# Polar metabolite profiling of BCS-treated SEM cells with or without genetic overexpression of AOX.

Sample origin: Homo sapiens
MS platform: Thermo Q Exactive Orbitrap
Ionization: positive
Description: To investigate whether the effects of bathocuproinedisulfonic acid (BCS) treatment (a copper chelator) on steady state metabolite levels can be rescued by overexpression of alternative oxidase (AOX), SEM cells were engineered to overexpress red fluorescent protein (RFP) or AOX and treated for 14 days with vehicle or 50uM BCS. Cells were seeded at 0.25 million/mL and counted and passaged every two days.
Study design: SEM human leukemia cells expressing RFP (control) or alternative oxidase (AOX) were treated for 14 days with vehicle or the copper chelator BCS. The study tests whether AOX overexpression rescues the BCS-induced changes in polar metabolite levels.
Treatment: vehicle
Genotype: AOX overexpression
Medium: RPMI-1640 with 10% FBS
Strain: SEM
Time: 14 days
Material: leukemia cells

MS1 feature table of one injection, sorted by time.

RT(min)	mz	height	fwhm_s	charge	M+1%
17.85	487.866	4.0e5	23	-	-
17.85	773.747	2.4e5	26	-	-
17.85	647.777	1.9e5	29	-	-
17.85	102.974	1.5e5	28	-	-
17.85	438.830	1.3e5	28	-	-
17.85	806.721	1.3e5	21	-	-
17.85	234.819	1.0e5	32	-	-
17.88	169.949	4.9e5	31	-	-
17.88	292.875	3.9e5	26	-	-
17.88	157.083	3.9e5	34	-	-
17.88	128.944	3.8e5	25	-	-
17.88	413.264	3.6e5	20	-	-
17.88	84.963	3.5e5	13	-	-
17.88	865.275	2.9e5	25	-	-
17.88	781.295	2.8e5	25	2	62
17.88	466.853	2.7e5	22	-	-
17.88	340.897	2.6e5	23	-	-
17.88	302.904	2.3e5	23	-	-
17.88	697.314	2.2e5	22	-	-
17.88	332.867	2.1e5	23	-	-
17.88	447.345	1.9e5	26	-	-
17.88	356.911	1.9e5	26	-	-
17.88	169.979	1.6e5	29	-	-
17.88	301.139	1.4e5	22	-	-
17.88	89.416	1.2e5	15	-	-
17.88	209.972	1.2e5	29	-	-
17.88	79.646	9.9e4	13	-	-
17.88	70.315	8.6e4	9	-	-
17.90	888.734	5.0e5	22	1	58
17.90	316.919	4.7e5	25	-	-
17.90	762.756	4.4e5	16	-	-
17.90	793.757	4.3e5	20	-	-
17.90	961.720	3.9e5	20	-	-
17.90	497.854	3.5e5	20	-	-
17.90	398.838	3.4e5	16	-	-
17.90	677.304	3.3e5	19	2	124
17.90	941.710	3.2e5	23	-	-
17.90	173.078	2.9e5	22	-	-
17.90	213.145	2.8e5	20	-	-
17.90	761.285	2.8e5	15	2	92
17.90	845.266	2.7e5	18	-	-
17.90	659.271	2.6e5	22	-	-
17.90	795.730	2.2e5	22	-	-
17.90	185.114	2.2e5	13	-	-
17.90	856.256	2.1e5	13	-	-
17.90	846.736	2.0e5	22	-	-
17.90	441.295	2.0e5	26	-	-
17.90	298.921	1.9e5	25	-	-
17.90	542.320	1.8e5	26	-	-
17.90	528.886	1.8e5	12	-	-
17.90	929.252	1.7e5	19	-	-
17.90	421.868	1.6e5	23	-	-
17.90	634.842	1.4e5	15	-	-
17.90	710.278	1.4e5	7	-	-
17.90	604.319	1.3e5	19	2	90
17.90	82.026	1.2e5	10	-	-
17.90	82.527	1.0e5	16	-	-
17.90	110.083	8.4e4	13	-	-
17.93	526.830	5.9e5	22	-	-
17.93	601.844	5.7e5	22	-	-
17.93	358.916	5.7e5	31	-	-
17.93	895.777	5.7e5	18	-	-
17.93	824.760	5.0e5	20	-	-
17.93	571.847	4.6e5	22	-	-
17.93	398.882	4.5e5	25	-	-
17.93	992.720	4.1e5	9	-	-
17.93	426.865	3.8e5	25	-	-
17.93	778.820	3.7e5	23	-	-
17.93	717.825	3.6e5	16	1	43
17.93	972.712	3.6e5	16	-	-
17.93	477.844	3.5e5	22	-	-
17.93	994.695	3.3e5	15	-	-
17.93	593.327	3.2e5	13	-	-
17.93	73.196	3.1e5	13	-	-
17.93	876.267	3.0e5	19	-	-
17.93	657.298	3.0e5	12	-	-
17.93	842.791	2.9e5	13	-	-
17.93	250.948	2.9e5	20	-	-
17.93	730.288	2.8e5	15	-	-
17.93	991.752	2.7e5	16	-	-
17.93	866.715	2.7e5	18	-	-
17.93	70.753	2.5e5	23	-	-
17.93	890.699	2.4e5	18	-	-
17.93	812.297	2.2e5	19	-	-
17.93	72.757	2.1e5	23	-	-
17.93	624.324	2.0e5	9	-	-
17.93	955.676	1.9e5	16	-	-
17.93	938.271	1.5e5	12	-	-
17.93	80.085	1.5e5	15	-	-
17.93	416.896	1.4e5	9	-	-
17.93	84.970	1.4e5	19	-	-
17.93	70.753	1.4e5	25	-	-
17.93	266.943	1.3e5	19	-	-
17.93	86.973	1.2e5	16	-	-
17.93	77.640	1.1e5	23	-	-
17.93	84.531	1.0e5	16	-	-
17.93	91.420	1.0e5	12	-	-
17.93	100.752	1.0e5	25	-	-
17.95	674.829	5.5e5	19	-	-
17.95	908.740	5.1e5	15	-	-
17.95	689.766	4.7e5	15	-	-
17.95	919.733	3.9e5	18	-	-
17.95	708.306	3.6e5	18	-	-
17.95	979.758	3.4e5	20	-	-
17.95	784.729	3.1e5	22	-	-
17.95	606.292	2.9e5	19	-	-
17.95	918.261	2.7e5	18	-	-
17.95	907.270	2.7e5	16	2	150
17.95	422.883	2.7e5	23	-	-
17.95	971.240	2.6e5	19	-	-
17.95	792.286	2.6e5	20	-	-
17.95	960.250	2.6e5	22	-	-
17.95	712.251	2.5e5	16	-	-
17.95	438.877	2.4e5	18	-	-
17.95	582.336	2.3e5	22	-	-
17.95	75.200	2.2e5	10	-	-
17.95	372.906	2.2e5	23	-	-
17.95	273.166	2.0e5	31	-	-
17.95	142.966	2.0e5	25	-	-
17.95	926.779	1.9e5	15	-	-
17.95	442.898	1.8e5	28	-	-
17.95	983.704	1.6e5	12	-	-
17.95	943.680	1.6e5	13	-	-
17.95	784.770	1.5e5	20	-	-
17.95	414.267	8.7e4	15	-	-
17.98	751.765	5.5e5	22	-	-
17.98	853.784	4.7e5	26	-	-
17.98	170.950	4.1e5	25	-	-
17.98	340.858	3.8e5	29	-	-
17.98	332.914	3.2e5	20	-	-
17.98	929.754	2.9e5	19	-	-
17.98	837.715	2.8e5	20	-	-
17.98	128.939	2.7e5	10	-	-
17.98	719.297	2.7e5	13	2	101
17.98	234.901	2.7e5	29	-	-
17.98	930.723	2.5e5	18	-	-
17.98	171.099	1.8e5	29	-	-
17.98	234.823	1.6e5	29	-	-
17.98	550.869	1.4e5	23	-	-
17.98	85.219	1.2e5	25	-	-
17.98	72.757	1.1e5	23	-	-
17.98	316.905	9.1e4	21	-	-
17.98	103.194	8.8e4	20	-	-
18.00	234.927	5.9e5	28	-	-
18.00	435.853	5.2e5	16	-	-
18.00	274.922	5.0e5	28	-	-
18.00	637.791	4.9e5	22	1	51
18.00	699.789	4.5e5	20	1	55
18.00	758.810	4.1e5	20	-	-
18.00	750.293	4.0e5	23	2	65
18.00	739.307	3.7e5	9	-	-
18.00	404.884	3.6e5	22	-	-
18.00	633.845	3.2e5	19	-	-
18.00	274.889	2.9e5	26	-	-
18.00	234.076	2.5e5	38	-	-
18.00	822.734	2.4e5	19	-	-
18.00	510.849	2.3e5	20	-	-
18.00	949.258	2.1e5	16	-	-
18.00	688.295	2.1e5	20	-	-
18.00	77.642	2.0e5	12	-	-
18.00	887.259	2.0e5	23	-	-
18.00	772.276	2.0e5	16	-	-
18.00	315.904	1.8e5	26	-	-
18.00	75.099	1.7e5	22	-	-
18.00	425.285	1.6e5	31	-	-
18.00	551.339	1.5e5	15	-	-
18.00	801.807	1.5e5	29	-	-
18.00	876.768	1.4e5	13	-	-
18.00	331.207	1.4e5	41	-	-
18.00	274.790	1.3e5	23	-	-
18.00	82.089	1.2e5	12	-	-
18.00	91.859	8.5e4	6	-	-
18.03	554.810	5.3e5	25	-	-
18.03	981.731	4.7e5	19	-	-
18.03	877.739	4.3e5	16	-	-
18.03	815.741	3.6e5	18	-	-
18.03	834.280	3.3e5	13	-	-
18.03	128.962	3.2e5	29	-	-
18.03	783.770	3.1e5	22	-	-
18.03	770.303	2.9e5	16	-	-
18.03	297.920	2.8e5	28	-	-
18.03	823.288	2.6e5	20	2	128
18.03	686.323	2.5e5	20	-	-
18.03	559.852	2.5e5	19	-	-
18.03	921.705	2.4e5	19	-	-
18.03	940.244	2.4e5	20	-	-
18.03	239.088	2.2e5	22	-	-
18.03	933.700	2.2e5	10	-	-
18.03	549.868	2.0e5	26	-	-
18.03	646.307	2.0e5	16	-	-
18.03	553.312	1.9e5	22	-	-
18.03	666.317	1.8e5	25	2	82
18.03	728.315	1.6e5	20	-	-
18.03	235.011	1.6e5	20	-	-
18.03	899.721	1.6e5	19	-	-
18.03	275.031	1.4e5	29	-	-
18.03	91.420	1.0e5	12	-	-
18.05	425.866	5.4e5	29	-	-
18.05	340.862	3.0e5	12	-	-
18.05	532.832	2.9e5	22	-	-
18.05	488.867	2.7e5	18	-	-
18.05	792.788	2.4e5	18	-	-
18.05	248.930	2.3e5	28	-	-
18.05	408.867	2.0e5	19	-	-
18.05	615.305	1.9e5	19	-	-
18.05	644.334	1.8e5	12	-	-
18.05	803.278	1.8e5	18	-	-
18.05	814.269	1.7e5	15	-	-
18.05	309.202	1.4e5	13	-	-
18.05	393.861	1.2e5	13	-	-
18.05	504.803	1.2e5	12	-	-
18.07	835.751	4.6e5	23	-	-
18.07	128.964	3.1e5	20	-	-
18.07	572.848	2.9e5	25	-	-
18.07	699.287	2.3e5	16	-	-
18.07	722.772	2.2e5	22	-	-
18.07	708.806	1.9e5	19	-	-
18.07	626.282	1.3e5	13	-	-
18.07	294.872	1.3e5	29	-	-
18.07	101.059	1.2e5	122	-	-
18.10	528.852	2.0e5	23	-	-
18.12	286.927	1.9e5	38	-	-
18.12	128.974	1.5e5	9	-	-
18.12	88.112	1.3e5	122	-	-
18.12	484.841	1.2e5	35	-	-
18.12	817.713	1.1e5	7	-	-
18.15	128.992	5.8e5	26	-	-
18.15	625.797	2.9e5	7	-	-
18.15	304.247	1.1e5	115	-	-
18.15	249.184	8.9e4	9	-	-
18.17	143.154	1.2e5	115	-	-
18.17	150.026	1.1e5	119	-	-
18.17	83.060	8.2e4	115	-	-
18.20	113.107	4.8e5	642	-	-
18.20	132.101	7.9e4	13	-	-
18.22	484.893	2.0e5	32	-	-
18.22	239.148	1.4e5	113	-	-
18.22	261.130	1.3e5	15	-	-
18.22	72.081	1.2e5	115	-	-
18.22	226.936	1.1e5	21	-	-
18.22	202.921	9.5e4	16	-	-
18.22	378.903	6.1e4	13	-	-
18.25	128.949	6.0e5	9	-	-
18.25	128.993	3.7e5	10	-	-
18.25	172.152	1.1e5	107	-	-
18.25	89.059	8.8e4	110	-	-
18.25	358.879	6.6e4	13	-	-
18.25	398.870	6.2e4	13	-	-
18.25	268.893	5.2e4	10	-	-
18.27	180.963	2.2e5	24	-	-
18.27	128.913	1.7e5	9	-	-
18.27	168.938	1.1e5	7	-	-
18.27	213.159	9.7e4	107	-	-
18.27	167.106	9.4e4	58	-	-
18.27	186.196	7.2e4	109	-	-
18.27	219.174	5.4e4	109	-	-
18.27	97.076	4.8e4	40	-	-
18.27	222.112	4.6e4	107	-	-
18.29	140.971	2.7e5	24	-	-
18.29	115.123	1.9e5	443	-	-
18.29	144.138	1.0e5	115	-	-
18.29	610.177	6.8e4	107	-	-
18.29	673.798	6.3e4	7	-	-
18.29	758.211	5.4e4	13	2	109
18.32	78.955	5.6e5	6	-	-
18.32	502.837	1.5e5	16	-	-
18.32	546.802	1.5e5	11	-	-
18.32	652.762	1.4e5	11	-	-
18.32	129.138	1.2e5	107	-	-
18.32	586.818	1.2e5	11	-	-
18.32	736.743	1.2e5	11	-	-
18.32	192.138	8.9e4	115	-	-
18.32	249.184	8.8e4	103	-	-
18.32	327.076	7.0e4	20	-	-
18.32	250.999	6.9e4	109	-	-
18.32	139.111	6.2e4	104	-	-
18.32	820.725	6.2e4	8	-	-
18.32	118.122	5.2e4	107	-	-
18.32	842.701	5.0e4	6	-	-
18.32	816.777	4.7e4	9	-	-
18.32	153.127	3.9e4	76	-	-
18.34	502.811	4.3e5	11	-	-
18.34	568.780	3.8e5	11	-	-
18.34	418.854	3.4e5	11	-	-
18.34	440.836	2.7e5	12	-	-
18.34	524.819	1.9e5	9	-	-
18.34	674.739	1.7e5	11	-	-
18.34	630.778	1.4e5	12	-	-
18.34	608.800	1.3e5	11	-	-
18.34	692.777	1.3e5	9	-	-
18.34	130.159	1.3e5	106	-	-
18.34	670.799	1.2e5	9	-	-
18.34	149.059	1.2e5	115	-	-
18.34	780.703	9.4e4	10	-	-
18.34	648.816	8.8e4	11	-	-
18.34	464.815	8.1e4	6	-	-
18.34	838.756	7.1e4	8	-	-
18.34	124.087	6.5e4	109	-	-
18.34	944.719	6.1e4	6	-	-
18.34	247.166	5.9e4	21	-	-
18.34	87.091	5.0e4	17	-	-
18.34	183.101	4.9e4	107	-	-
18.34	167.154	4.6e4	103	-	-
18.34	252.049	4.4e4	98	-	-
18.34	206.943	4.2e4	6	-	-
18.34	970.650	4.0e4	6	-	-
18.37	334.872	5.2e5	12	-	-
18.37	224.912	4.0e5	12	-	-
18.37	312.891	2.3e5	12	-	-
18.37	268.901	2.0e5	11	-	-
18.37	480.854	1.8e5	11	-	-
18.37	330.875	1.7e5	12	-	-
18.37	608.774	1.7e5	12	-	-
18.37	436.838	1.2e5	12	-	-
18.37	542.856	1.2e5	11	-	-
18.37	159.185	1.0e5	122	-	-
18.37	714.760	9.2e4	11	-	-
18.37	564.835	9.0e4	9	-	-
18.37	798.741	6.8e4	9	-	-
18.37	421.320	5.6e4	103	-	-
18.37	664.788	4.9e4	9	-	-
18.37	181.122	4.8e4	103	-	-
18.37	127.075	3.9e4	31	-	-
18.40	478.792	3.6e5	9	-	-
18.40	518.785	1.6e5	11	-	-
18.40	186.918	1.6e5	12	-	-
18.40	228.909	1.5e5	12	-	-
18.40	584.755	1.5e5	9	-	-
18.40	456.810	1.3e5	9	-	-
18.40	518.810	1.2e5	9	-	-
18.40	194.117	1.1e5	112	-	-
18.40	690.715	1.1e5	6	-	-
18.40	668.737	9.2e4	8	-	-
18.40	624.744	9.2e4	9	-	-
18.40	540.793	9.0e4	9	-	-
18.40	421.333	8.7e4	107	-	-
18.40	646.754	8.7e4	8	-	-
18.40	178.122	7.5e4	112	-	-
18.40	296.130	6.0e4	103	-	-
18.40	602.792	5.7e4	8	-	-
18.40	170.117	5.3e4	101	-	-
18.40	123.117	5.2e4	103	-	-
18.40	580.809	5.1e4	8	-	-
18.40	480.790	5.1e4	8	-	-
18.42	372.827	5.7e5	11	-	-
18.42	412.820	3.9e5	9	-	-
18.42	350.846	2.4e5	11	-	-
18.42	600.730	1.3e5	8	-	-
18.42	434.828	1.3e5	11	-	-
18.42	496.829	1.1e5	9	-	-
18.42	562.772	9.1e4	8	-	-
18.42	144.932	7.4e4	12	-	-
18.42	686.769	6.8e4	8	-	-
18.42	624.771	6.6e4	8	-	-
18.42	662.728	6.3e4	8	-	-
18.42	558.826	6.3e4	11	-	-
18.42	414.818	5.7e4	6	-	-
18.42	730.736	5.4e4	8	-	-
18.42	80.049	5.4e4	101	-	-
18.42	452.813	4.4e4	6	-	-
18.45	494.766	2.3e5	8	-	-
18.45	308.855	1.9e5	11	-	-
18.45	240.886	9.2e4	11	-	-
18.45	534.759	8.9e4	9	-	-
18.45	374.825	8.0e4	8	-	-
18.45	556.764	6.8e4	8	-	-
18.45	151.111	6.3e4	104	-	-
18.45	534.784	5.9e4	9	-	-
18.45	430.791	5.8e4	8	-	-
18.45	496.764	5.7e4	8	-	-
18.45	578.746	5.6e4	8	-	-
18.45	412.845	5.6e4	9	-	-
18.45	156.945	5.4e4	33	-	-
18.45	640.745	5.0e4	6	-	-
18.45	684.707	5.0e4	6	-	-
18.45	618.762	5.0e4	6	-	-
18.45	279.092	4.6e4	100	-	-
18.45	144.935	4.6e4	11	-	-
18.45	202.917	4.6e4	9	-	-
18.45	702.743	4.5e4	6	-	-
18.47	388.802	3.7e5	9	-	-
18.47	428.793	2.7e5	9	-	-
18.47	202.892	2.1e5	11	-	-
18.47	324.828	1.3e5	11	-	-
18.47	472.784	1.1e5	9	-	-
18.47	328.864	1.0e5	11	-	-
18.47	450.802	9.5e4	11	-	-
18.47	616.700	8.8e4	6	-	-
18.47	512.802	7.5e4	8	-	-
18.47	160.895	7.0e4	17	-	-
18.47	550.734	6.3e4	8	-	-
18.47	196.937	5.6e4	12	-	-
18.47	574.801	5.3e4	8	-	-
18.47	512.738	4.6e4	8	-	-
18.47	594.722	4.5e4	6	-	-
18.50	366.819	1.8e5	12	-	-
18.50	444.768	1.7e5	11	-	-
18.50	510.740	1.7e5	9	-	-
18.50	80.953	1.5e5	18	-	-
18.50	344.838	1.0e5	12	-	-
